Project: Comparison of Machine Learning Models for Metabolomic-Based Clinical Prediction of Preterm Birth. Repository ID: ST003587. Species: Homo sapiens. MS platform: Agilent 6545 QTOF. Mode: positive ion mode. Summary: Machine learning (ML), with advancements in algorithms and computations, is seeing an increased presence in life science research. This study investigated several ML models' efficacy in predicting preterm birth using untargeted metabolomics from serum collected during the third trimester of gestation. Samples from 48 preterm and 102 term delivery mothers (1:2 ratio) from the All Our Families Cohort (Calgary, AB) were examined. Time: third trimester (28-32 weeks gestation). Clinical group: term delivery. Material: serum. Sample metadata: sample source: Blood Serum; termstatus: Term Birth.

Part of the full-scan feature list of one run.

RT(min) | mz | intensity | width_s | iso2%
3.45 | 294.146 | 6.6e2 | 2 | -
3.45 | 167.001 | 1.9e3 | 4 | -
3.45 | 144.102 | 1.4e3 | 5 | -
3.45 | 181.073 | 1.1e3 | 3 | -
3.45 | 180.064 | 8.1e2 | 7 | -
3.46 | 117.102 | 3.4e3 | 3 | -
3.46 | 241.155 | 1.5e3 | 4 | -
3.46 | 152.082 | 7.2e2 | 3 | -
3.46 | 151.036 | 6.5e2 | 10 | -
3.47 | 478.251 | 3.3e3 | 7 | -
3.47 | 693.366 | 7.3e2 | 3 | -
3.47 | 371.090 | 5.3e2 | 2 | -
3.47 | 198.075 | 7.2e2 | 4 | -
3.48 | 275.109 | 2.7e3 | 3 | -
3.48 | 115.054 | 1.0e3 | 3 | -
3.48 | 543.291 | 7.9e2 | 6 | -
3.48 | 406.193 | 6.9e2 | 3 | -
3.48 | 420.210 | 6.8e2 | 5 | -
3.48 | 91.054 | 5.9e2 | 4 | -
3.48 | 409.187 | 2.9e3 | 3 | -
3.48 | 130.065 | 2.5e3 | 4 | -
3.48 | 267.133 | 2.0e3 | 4 | -
3.48 | 143.072 | 2.0e3 | 4 | -
3.48 | 249.061 | 2.0e3 | 5 | -
3.48 | 302.147 | 1.5e3 | 3 | -
3.48 | 160.076 | 1.5e3 | 3 | -
3.48 | 379.183 | 1.5e3 | 3 | -
3.48 | 447.132 | 5.6e2 | 2 | -
3.48 | 276.118 | 5.5e2 | 4 | -
3.48 | 142.539 | 5.5e2 | 4 | -
3.49 | 142.064 | 1.5e3 | 3 | -
3.49 | 117.057 | 1.1e3 | 3 | -
3.49 | 635.324 | 6.7e2 | 4 | -
3.49 | 250.105 | 5.7e2 | 4 | -
3.49 | 301.125 | 3.0e3 | 4 | -
3.49 | 431.226 | 2.7e3 | 3 | -
3.49 | 270.095 | 1.6e3 | 3 | -
3.49 | 289.049 | 7.9e2 | 4 | -
3.49 | 446.239 | 6.4e2 | 4 | -
3.50 | 229.104 | 3.7e3 | 5 | -
3.50 | 256.115 | 8.3e2 | 5 | -
3.50 | 335.090 | 5.4e2 | 5 | -
3.50 | 515.282 | 1.8e3 | 3 | -
3.50 | 217.068 | 1.5e3 | 4 | -
3.51 | 305.152 | 3.3e3 | 4 | -
3.51 | 464.235 | 1.7e3 | 4 | -
3.51 | 200.091 | 1.5e3 | 4 | -
3.51 | 235.106 | 1.3e3 | 4 | -
3.51 | 238.107 | 1.0e3 | 10 | -
3.51 | 114.091 | 2.4e3 | 3 | -
3.51 | 289.125 | 2.0e3 | 4 | -
3.51 | 237.109 | 1.4e3 | 4 | -
3.51 | 321.150 | 8.4e2 | 6 | -
3.52 | 297.093 | 6.4e2 | 5 | -
3.52 | 299.113 | 6.3e2 | 4 | -
3.52 | 337.150 | 5.7e2 | 3 | -
3.53 | 208.134 | 6.7e2 | 3 | -
3.53 | 193.084 | 2.1e3 | 4 | -
3.53 | 172.052 | 1.0e3 | 3 | -
3.53 | 269.099 | 8.0e2 | 14 | -
3.54 | 185.115 | 2.6e3 | 3 | -
3.54 | 281.112 | 3.4e3 | 3 | -
3.54 | 236.128 | 2.2e3 | 3 | -
3.54 | 258.188 | 9.5e2 | 3 | -
3.54 | 113.023 | 5.6e2 | 5 | -
3.55 | 397.305 | 2.4e3 | 3 | -
3.55 | 115.075 | 9.8e2 | 4 | -
3.55 | 177.051 | 6.9e2 | 3 | -
3.55 | 127.039 | 6.4e2 | 7 | -
3.55 | 240.122 | 5.5e2 | 6 | -
3.55 | 602.313 | 1.4e3 | 3 | -
3.55 | 173.108 | 1.3e3 | 3 | -
3.55 | 189.123 | 1.1e3 | 3 | -
3.55 | 388.183 | 7.8e2 | 3 | -
3.56 | 253.154 | 1.0e3 | 4 | -
3.56 | 309.180 | 7.0e2 | 8 | -
3.56 | 189.014 | 1.8e3 | 4 | -
3.56 | 102.091 | 1.4e3 | 3 | -
3.56 | 167.067 | 1.3e3 | 5 | -
3.56 | 197.128 | 1.0e3 | 10 | -
3.56 | 320.165 | 6.7e2 | 14 | -
3.57 | 337.172 | 1.9e3 | 6 | -
3.57 | 341.058 | 8.5e2 | 3 | -
3.57 | 291.132 | 6.6e2 | 7 | -
3.57 | 568.259 | 5.8e2 | 4 | -
3.57 | 157.051 | 5.5e2 | 2 | -
3.57 | 319.075 | 5.4e2 | 3 | -
3.57 | 575.303 | 5.4e2 | 8 | -
3.58 | 191.008 | 7.0e2 | 3 | -
3.58 | 242.138 | 6.4e2 | 4 | -
3.58 | 260.011 | 5.6e2 | 4 | -
3.58 | 314.044 | 5.5e2 | 2 | -
3.58 | 226.015 | 1.8e3 | 4 | -
3.58 | 193.045 | 1.4e3 | 5 | -
3.58 | 106.027 | 1.2e3 | 5 | -
3.58 | 126.039 | 1.1e3 | 5 | -
3.58 | 138.091 | 7.8e2 | 5 | -
3.58 | 85.012 | 6.8e2 | 4 | -
3.58 | 97.991 | 6.8e2 | 4 | -
3.58 | 315.052 | 6.7e2 | 3 | -
3.58 | 195.041 | 6.2e2 | 4 | -
3.58 | 237.004 | 6.0e2 | 6 | -
3.58 | 641.122 | 5.4e2 | 3 | -
3.58 | 215.023 | 5.2e2 | 5 | -
3.59 | 479.123 | 4.3e3 | 3 | -
3.59 | 215.076 | 2.2e3 | 3 | -
3.59 | 321.062 | 1.9e3 | 3 | -
3.59 | 379.133 | 1.8e3 | 3 | -
3.59 | 457.141 | 1.3e3 | 3 | -
3.59 | 473.106 | 1.1e3 | 3 | -
3.59 | 94.018 | 1.1e3 | 5 | -
3.59 | 429.142 | 9.2e2 | 3 | -
3.59 | 631.167 | 7.2e2 | 2 | -
3.59 | 451.124 | 7.1e2 | 3 | -
3.59 | 131.069 | 6.7e2 | 3 | -
3.59 | 625.150 | 6.3e2 | 3 | -
3.59 | 196.067 | 5.3e2 | 4 | -
3.59 | 187.096 | 2.0e3 | 4 | -
3.59 | 285.118 | 1.6e3 | 3 | -
3.59 | 391.127 | 1.1e3 | 4 | -
3.59 | 412.056 | 8.8e2 | 3 | -
3.60 | 273.157 | 1.7e3 | 3 | -
3.60 | 203.000 | 1.6e3 | 4 | -
3.60 | 96.520 | 1.4e3 | 5 | -
3.60 | 165.138 | 9.9e2 | 4 | -
3.60 | 121.089 | 7.1e2 | 3 | -
3.60 | 295.139 | 5.5e2 | 3 | -
3.60 | 240.159 | 5.3e2 | 6 | -
3.60 | 180.100 | 3.3e3 | 5 | -
3.60 | 410.228 | 2.2e3 | 6 | -
3.60 | 582.296 | 1.1e3 | 3 | -
3.60 | 195.149 | 1.0e3 | 4 | -
3.60 | 148.112 | 1.0e3 | 4 | -
3.60 | 130.086 | 8.1e2 | 4 | -
3.60 | 103.089 | 7.7e2 | 4 | -
3.60 | 454.191 | 6.0e2 | 5 | -
3.61 | 180.063 | 6.2e2 | 5 | -
3.61 | 418.228 | 4.3e3 | 9 | -
3.61 | 184.169 | 2.2e3 | 3 | -
3.61 | 200.128 | 2.1e3 | 3 | -
3.61 | 128.106 | 8.7e2 | 3 | -
3.61 | 401.215 | 5.5e2 | 3 | -
3.62 | 154.084 | 3.3e3 | 3 | -
3.62 | 543.283 | 2.6e3 | 5 | -
3.62 | 158.118 | 2.1e3 | 4 | -
3.62 | 693.366 | 6.7e2 | 9 | -
3.63 | 319.162 | 3.8e3 | 11 | -
3.63 | 132.102 | 2.9e3 | 4 | -
3.63 | 617.314 | 2.6e3 | 11 | -
3.63 | 182.080 | 2.4e3 | 4 | -
3.63 | 168.100 | 1.1e3 | 6 | -
3.63 | 211.057 | 7.2e2 | 3 | -
3.64 | 221.078 | 4.3e3 | 5 | -
3.64 | 216.123 | 1.1e3 | 4 | -
3.64 | 174.092 | 1.1e3 | 3 | -
3.64 | 275.136 | 1.7e3 | 9 | -
3.64 | 515.283 | 1.4e3 | 3 | -
3.64 | 259.151 | 1.1e3 | 4 | -
3.64 | 197.088 | 8.9e2 | 2 | -
3.64 | 374.203 | 8.4e2 | 3 | -
3.64 | 175.084 | 5.7e2 | 3 | -
3.65 | 478.251 | 4.2e3 | 4 | -
3.65 | 653.361 | 8.3e2 | 4 | -
3.65 | 194.079 | 5.9e2 | 8 | -
3.65 | 189.123 | 1.7e3 | 3 | -
3.65 | 624.371 | 8.1e2 | 4 | -
3.65 | 99.080 | 5.5e2 | 4 | -
3.66 | 215.089 | 2.5e3 | 3 | -
3.66 | 437.225 | 2.0e3 | 3 | -
3.66 | 556.309 | 1.2e3 | 3 | -
3.68 | 227.175 | 2.8e3 | 3 | -
3.68 | 249.157 | 2.1e3 | 3 | -
3.68 | 198.044 | 1.8e3 | 3 | -
3.68 | 245.099 | 1.6e3 | 4 | -
3.68 | 97.036 | 1.6e3 | 3 | -
3.68 | 171.099 | 1.5e3 | 3 | -
3.68 | 106.041 | 1.0e3 | 6 | -
3.69 | 234.110 | 3.4e3 | 3 | -
3.69 | 120.980 | 5.2e2 | 38 | -
3.69 | 219.084 | 1.1e3 | 3 | -
3.69 | 117.549 | 1.1e3 | 3 | -
3.70 | 253.105 | 2.1e3 | 4 | -
3.70 | 283.167 | 1.7e3 | 2 | -
3.70 | 272.185 | 1.0e3 | 3 | -
3.70 | 213.073 | 1.0e3 | 10 | -
3.70 | 158.096 | 9.3e2 | 4 | -
3.70 | 172.097 | 8.9e2 | 3 | -
3.71 | 531.314 | 2.4e3 | 3 | -
3.71 | 344.157 | 1.4e3 | 3 | -
3.71 | 303.140 | 1.3e3 | 9 | -
3.71 | 184.097 | 1.2e3 | 4 | -
3.71 | 181.061 | 5.2e2 | 4 | -
3.72 | 161.065 | 9.8e2 | 4 | -
3.72 | 223.142 | 8.1e2 | 3 | -
3.72 | 263.080 | 6.4e2 | 9 | -
3.72 | 265.154 | 6.1e2 | 4 | -
3.72 | 300.201 | 1.7e3 | 3 | -
3.72 | 238.104 | 1.1e3 | 4 | -
3.73 | 245.045 | 1.0e3 | 4 | -
3.73 | 259.114 | 1.0e3 | 3 | -
3.73 | 90.976 | 6.1e2 | 9 | -
3.74 | 206.088 | 3.1e3 | 3 | -
3.74 | 136.046 | 2.5e3 | 4 | -
3.74 | 112.075 | 1.3e3 | 3 | -
3.74 | 242.032 | 9.7e2 | 4 | -
3.74 | 127.041 | 9.2e2 | 5 | -
3.74 | 111.037 | 7.8e2 | 5 | -
3.74 | 338.133 | 6.6e2 | 3 | -
3.74 | 297.093 | 5.3e2 | 6 | -
3.74 | 107.966 | 5.2e2 | 8 | -
3.74 | 115.076 | 5.2e2 | 5 | -
3.74 | 180.578 | 3.6e3 | 3 | -
3.74 | 200.164 | 3.3e3 | 3 | -
3.74 | 90.022 | 2.9e3 | 5 | -
3.74 | 151.059 | 2.5e3 | 3 | -
3.74 | 300.147 | 2.2e3 | 2 | -
3.74 | 130.030 | 2.0e3 | 4 | -
3.74 | 99.080 | 1.6e3 | 3 | -
3.74 | 102.032 | 1.5e3 | 4 | -
3.74 | 335.157 | 1.3e3 | 4 | -
3.74 | 142.555 | 1.1e3 | 3 | -
3.74 | 276.130 | 1.1e3 | 2 | -
3.74 | 188.564 | 1.0e3 | 2 | -
3.74 | 343.148 | 8.3e2 | 2 | -
3.74 | 281.174 | 7.8e2 | 3 | -
3.74 | 107.048 | 6.4e2 | 5 | -
3.74 | 114.055 | 6.0e2 | 5 | -
3.74 | 156.138 | 5.8e2 | 3 | -
3.74 | 293.030 | 5.2e2 | 3 | -
3.75 | 131.049 | 4.2e3 | 4 | -
3.75 | 122.044 | 3.1e3 | 5 | -
3.75 | 151.075 | 1.5e3 | 4 | -
3.75 | 187.096 | 1.5e3 | 7 | -
3.75 | 192.073 | 1.3e3 | 4 | -
3.75 | 365.126 | 1.2e3 | 3 | -
3.75 | 241.015 | 1.1e3 | 3 | -
3.75 | 203.065 | 9.3e2 | 4 | -
3.75 | 317.090 | 8.1e2 | 4 | -
3.75 | 262.115 | 7.8e2 | 2 | -
3.75 | 271.053 | 7.3e2 | 3 | -
3.75 | 162.567 | 7.0e2 | 3 | -
3.75 | 131.551 | 6.3e2 | 5 | -
3.75 | 105.070 | 6.2e2 | 6 | -
3.75 | 195.010 | 5.3e2 | 3 | -
3.75 | 249.070 | 2.4e3 | 6 | -
3.75 | 169.086 | 2.0e3 | 6 | -
3.75 | 99.028 | 1.8e3 | 5 | -
3.75 | 243.054 | 1.2e3 | 6 | -
3.75 | 383.137 | 1.2e3 | 2 | -
3.76 | 653.362 | 2.2e3 | 3 | -
3.76 | 182.076 | 5.6e2 | 4 | -
3.76 | 171.065 | 5.5e2 | 5 | -
3.76 | 193.094 | 1.4e3 | 3 | -
3.76 | 243.083 | 9.2e2 | 3 | -
3.77 | 249.157 | 8.7e2 | 3 | -
3.77 | 252.134 | 1.5e3 | 3 | -
3.77 | 365.177 | 8.2e2 | 6 | -
3.78 | 499.251 | 7.9e2 | 3 | -
3.79 | 330.178 | 2.2e3 | 3 | -
3.79 | 245.099 | 1.9e3 | 3 | -
3.79 | 352.222 | 9.4e2 | 4 | -
3.79 | 288.179 | 5.8e2 | 4 | -
3.79 | 190.050 | 5.6e2 | 4 | -
3.79 | 140.107 | 2.1e3 | 3 | -
3.79 | 319.135 | 2.0e3 | 4 | -
3.79 | 239.139 | 1.6e3 | 5 | -
3.80 | 343.030 | 2.3e3 | 3 | -
3.80 | 155.107 | 2.0e3 | 3 | -
3.80 | 185.079 | 1.9e3 | 4 | -
3.80 | 283.166 | 1.2e3 | 4 | -
3.80 | 154.086 | 5.7e2 | 7 | -
3.80 | 190.084 | 3.8e3 | 3 | -
3.80 | 205.106 | 9.7e2 | 6 | -
3.80 | 269.137 | 6.2e2 | 5 | -
3.81 | 520.261 | 5.2e2 | 5 | -
3.81 | 211.143 | 5.2e2 | 3 | -
3.81 | 388.183 | 1.3e3 | 5 | -
3.81 | 626.350 | 7.9e2 | 4 | -
3.81 | 133.538 | 7.7e2 | 8 | -
3.81 | 236.090 | 6.2e2 | 6 | -
3.81 | 142.544 | 5.5e2 | 7 | -
3.82 | 432.209 | 1.2e3 | 3 | -
3.82 | 410.228 | 6.3e2 | 4 | -
3.82 | 144.102 | 2.3e3 | 4 | -
3.82 | 448.240 | 2.1e3 | 6 | -
3.82 | 205.084 | 1.8e3 | 3 | -
3.82 | 125.107 | 1.6e3 | 4 | -
3.82 | 315.148 | 1.5e3 | 3 | -
3.82 | 168.101 | 1.3e3 | 4 | -
3.82 | 556.309 | 1.2e3 | 6 | -
3.82 | 344.157 | 9.8e2 | 3 | -
3.82 | 112.533 | 5.8e2 | 5 | -
3.83 | 171.113 | 3.7e3 | 3 | -
3.83 | 221.078 | 3.0e3 | 4 | -
3.83 | 193.084 | 2.6e3 | 5 | -
3.83 | 464.235 | 1.2e3 | 3 | -
3.83 | 156.102 | 9.0e2 | 4 | -
3.83 | 472.218 | 7.0e2 | 2 | -
3.83 | 167.068 | 5.8e2 | 5 | -
3.84 | 295.131 | 1.4e3 | 4 | -
3.84 | 174.057 | 1.3e3 | 3 | -
3.84 | 139.075 | 1.1e3 | 5 | -
3.84 | 197.127 | 6.0e2 | 4 | -
3.84 | 197.078 | 3.0e3 | 8 | -
3.84 | 158.154 | 1.7e3 | 3 | -
3.84 | 111.080 | 1.7e3 | 4 | -
3.84 | 272.124 | 6.4e2 | 9 | -
3.84 | 123.116 | 5.5e2 | 6 | -
3.84 | 263.136 | 5.4e2 | 10 | -
3.85 | 240.121 | 7.6e2 | 3 | -
3.85 | 294.133 | 3.6e3 | 5 | -
3.85 | 243.120 | 2.5e3 | 9 | -
3.85 | 501.267 | 1.1e3 | 16 | -
3.85 | 182.034 | 1.0e3 | 4 | -
3.86 | 269.126 | 4.0e3 | 3 | -
3.86 | 188.070 | 1.8e3 | 4 | -
3.86 | 169.133 | 1.4e3 | 3 | -
3.86 | 160.053 | 1.1e3 | 4 | -
3.86 | 291.131 | 6.9e2 | 5 | -
3.86 | 483.256 | 3.8e3 | 14 | -
3.86 | 505.301 | 2.5e3 | 9 | -
3.86 | 529.292 | 2.4e3 | 9 | -
3.86 | 97.065 | 1.4e3 | 5 | -
3.86 | 361.172 | 1.0e3 | 3 | -
3.86 | 152.107 | 6.8e2 | 8 | -
3.87 | 237.109 | 1.4e3 | 4 | -
3.87 | 307.128 | 7.0e2 | 7 | -
3.87 | 217.105 | 5.5e2 | 5 | -
3.87 | 490.251 | 7.8e2 | 4 | -
3.87 | 408.248 | 5.5e2 | 13 | -
3.87 | 295.078 | 5.4e2 | 4 | -
3.88 | 225.073 | 2.1e3 | 6 | -
3.88 | 215.089 | 1.0e3 | 4 | -
3.88 | 115.075 | 7.5e2 | 5 | -
3.88 | 524.283 | 1.4e3 | 3 | -
3.88 | 153.091 | 7.2e2 | 6 | -
3.89 | 195.063 | 9.4e2 | 4 | -
3.89 | 299.145 | 8.7e2 | 6 | -
3.89 | 125.523 | 7.5e2 | 4 | -
3.90 | 171.065 | 4.1e3 | 4 | -
3.90 | 309.181 | 6.3e2 | 8 | -
3.91 | 138.091 | 3.9e3 | 4 | -
3.91 | 180.100 | 1.3e3 | 12 | -
3.91 | 224.163 | 1.2e3 | 4 | -
3.91 | 250.084 | 1.1e3 | 6 | -
3.91 | 134.546 | 1.1e3 | 6 | -
3.91 | 446.227 | 8.4e2 | 15 | -
3.91 | 191.044 | 7.9e2 | 4 | -
3.91 | 242.175 | 3.1e3 | 4 | -
3.91 | 215.029 | 1.1e3 | 5 | -
3.91 | 194.079 | 6.7e2 | 4 | -
3.91 | 346.221 | 6.0e2 | 3 | -
3.92 | 273.064 | 7.6e2 | 6 | -
3.92 | 240.158 | 7.4e2 | 4 | -
3.92 | 233.126 | 3.0e3 | 5 | -
3.92 | 330.178 | 1.8e3 | 3 | -
3.92 | 258.206 | 7.0e2 | 3 | -
3.92 | 104.536 | 6.3e2 | 3 | -
3.93 | 208.094 | 1.4e3 | 4 | -
3.93 | 179.127 | 1.1e3 | 3 | -
3.94 | 246.170 | 3.7e3 | 3 | -
3.94 | 214.007 | 2.1e3 | 4 | -
3.94 | 295.131 | 1.4e3 | 4 | -
3.94 | 352.222 | 5.9e2 | 4 | -
3.94 | 437.224 | 5.4e2 | 4 | -
3.95 | 147.042 | 3.1e3 | 3 | -
3.95 | 144.102 | 2.9e3 | 4 | -
3.95 | 289.125 | 1.8e3 | 3 | -
3.95 | 338.193 | 1.5e3 | 3 | -
3.95 | 478.251 | 1.5e3 | 7 | 18
3.95 | 521.295 | 1.3e3 | 7 | -
3.95 | 191.029 | 1.2e3 | 4 | -
3.95 | 125.541 | 7.1e2 | 7 | -
3.95 | 146.057 | 5.9e2 | 10 | -
3.95 | 113.523 | 5.2e2 | 4 | -
3.95 | 360.188 | 5.2e2 | 20 | -
3.95 | 194.117 | 3.0e3 | 4 | -
3.95 | 445.230 | 1.7e3 | 5 | -
3.95 | 125.107 | 1.4e3 | 4 | -
3.95 | 88.039 | 1.0e3 | 3 | -
3.95 | 223.145 | 5.4e2 | 5 | -
3.96 | 178.084 | 2.1e3 | 4 | -
3.96 | 95.049 | 1.6e3 | 4 | -
3.96 | 206.012 | 1.6e3 | 4 | -
3.96 | 121.534 | 1.2e3 | 3 | -
3.96 | 488.272 | 9.6e2 | 3 | -
3.96 | 110.026 | 8.6e2 | 4 | -
3.96 | 259.054 | 8.4e2 | 5 | -
3.96 | 128.070 | 7.8e2 | 5 | -
3.96 | 126.530 | 6.8e2 | 4 | -
3.96 | 109.064 | 5.2e2 | 9 | -
3.96 | 344.227 | 2.7e3 | 3 | -
3.96 | 101.020 | 2.6e3 | 4 | -
3.96 | 247.078 | 2.6e3 | 4 | -
3.96 | 255.170 | 2.4e3 | 4 | -
3.96 | 265.154 | 2.0e3 | 3 | -
3.96 | 105.033 | 2.0e3 | 3 | -
3.96 | 176.068 | 2.0e3 | 3 | -
3.96 | 256.115 | 8.9e2 | 3 | -
3.96 | 327.200 | 7.6e2 | 3 | -
